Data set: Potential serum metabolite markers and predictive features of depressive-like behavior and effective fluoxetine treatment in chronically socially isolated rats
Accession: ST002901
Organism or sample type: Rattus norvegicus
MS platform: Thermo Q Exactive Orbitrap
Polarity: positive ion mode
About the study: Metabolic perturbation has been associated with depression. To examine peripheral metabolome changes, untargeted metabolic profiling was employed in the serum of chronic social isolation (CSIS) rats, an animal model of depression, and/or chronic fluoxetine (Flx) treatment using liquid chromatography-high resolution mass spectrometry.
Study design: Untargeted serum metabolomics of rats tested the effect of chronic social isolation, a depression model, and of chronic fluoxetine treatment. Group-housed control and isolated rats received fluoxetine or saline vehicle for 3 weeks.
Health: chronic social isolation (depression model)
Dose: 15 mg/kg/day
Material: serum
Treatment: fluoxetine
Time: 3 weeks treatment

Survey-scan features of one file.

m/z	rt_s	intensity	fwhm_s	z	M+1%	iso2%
114.010	246	1.8e5	10	-	-	-
60.274	246	1.6e5	10	-	-	-
67.054	246	1.0e5	13	-	-	-
330.336	249	1.5e6	13	1	21	-
238.076	249	1.1e6	10	-	-	-
402.357	249	9.2e5	10	-	-	-
374.362	249	7.2e5	10	-	-	-
449.246	249	7.0e5	13	-	-	-
418.388	249	2.2e5	10	-	-	-
737.394	249	1.3e5	16	-	-	-
104.107	253	8.2e5	10	-	-	-
242.112	253	2.3e5	16	-	-	-
225.087	253	1.4e5	29	-	-	-
500.303	256	1.0e6	16	1	30	-
464.282	256	6.8e5	20	1	25	-
390.357	256	5.3e5	13	1	24	-
482.293	256	3.4e5	13	1	31	-
230.175	256	3.2e5	10	-	-	-
522.285	256	1.9e5	16	1	41	-
118.122	256	9.9e4	10	-	-	-
374.191	256	8.2e4	10	-	-	-
390.336	256	7.8e4	16	-	-	-
286.310	256	7.0e4	16	-	-	-
374.289	256	6.5e4	36	-	-	-
184.169	256	6.3e4	13	-	-	-
201.990	256	4.8e4	13	-	-	-
120.065	256	4.6e4	30	-	-	-
126.055	256	3.2e4	26	-	-	-
60.081	256	2.5e4	56	-	-	-
531.309	259	1.7e5	20	1	27	-
205.133	259	1.7e5	13	-	-	-
232.154	259	1.6e5	10	-	-	-
454.294	259	1.3e5	13	-	-	-
120.081	259	7.9e4	20	-	-	-
166.065	259	7.2e4	30	-	-	-
197.074	259	6.5e4	13	-	-	-
132.081	259	5.8e4	23	-	-	-
288.289	262	6.8e4	13	-	-	-
63.274	262	5.9e4	20	-	-	-
242.011	262	5.6e4	16	-	-	-
146.060	262	5.2e4	23	-	-	-
462.266	262	4.2e4	23	-	-	-
227.083	262	3.7e4	23	-	-	-
83.076	262	2.5e4	33	-	-	-
83.046	262	1.9e4	26	-	-	-
188.201	266	8.6e5	13	-	-	-
137.046	266	2.3e5	13	-	-	-
233.113	266	1.8e5	20	-	-	-
251.077	266	1.4e5	13	-	-	-
515.314	266	1.1e5	20	1	30	-
318.280	266	1.0e5	13	-	-	-
256.262	266	9.4e4	16	-	-	-
229.118	266	8.0e4	20	-	-	-
235.089	266	7.6e4	23	-	-	-
162.055	266	7.0e4	20	-	-	-
180.047	266	4.8e4	30	-	-	-
178.134	269	4.8e5	13	-	-	-
265.129	269	1.3e5	23	-	-	-
174.051	269	1.2e5	13	-	-	-
217.056	269	1.0e5	16	-	-	-
304.128	269	9.4e4	13	-	-	-
346.258	269	7.5e4	23	-	-	-
344.181	269	6.3e4	16	-	-	-
61.041	269	5.6e4	46	-	-	-
220.082	269	2.4e4	13	-	-	-
416.127	269	2.3e4	53	-	-	-
105.044	269	2.2e4	26	-	-	-
228.268	269	1.8e4	23	-	-	-
449.246	272	8.9e5	17	1	27	-
60.045	272	5.9e5	39	-	-	-
334.294	272	5.2e5	17	1	18	-
400.115	272	5.2e5	30	1	16	27
329.109	272	4.2e5	17	1	13	-
230.247	272	3.5e5	17	-	-	-
279.115	272	2.9e5	17	-	-	-
423.230	272	2.8e5	16	-	-	-
132.044	272	2.2e5	26	-	-	-
148.042	272	2.1e5	46	-	-	-
169.069	272	8.1e4	33	-	-	-
202.143	272	5.9e4	16	-	-	-
267.134	272	5.5e4	26	-	-	-
253.024	272	4.8e4	30	-	-	-
82.042	272	4.6e4	165	-	-	-
247.038	272	4.4e4	13	-	-	-
211.108	272	4.1e4	20	-	-	-
278.211	272	3.8e4	20	-	-	-
272.123	272	3.6e4	17	-	-	-
309.155	272	3.5e4	17	-	-	-
285.143	272	3.2e4	26	-	-	-
480.277	272	3.0e4	30	-	-	-
224.011	272	2.9e4	46	-	-	-
391.168	272	2.1e4	13	-	-	-
423.194	276	2.1e5	13	1	21	-
239.120	276	1.9e5	16	-	-	-
434.383	276	9.3e4	13	1	26	-
227.138	276	7.0e4	40	-	-	-
600.373	276	6.5e4	13	-	-	-
196.169	276	5.5e4	23	-	-	-
862.620	276	4.0e4	13	-	-	-
498.287	276	3.2e4	36	-	-	-
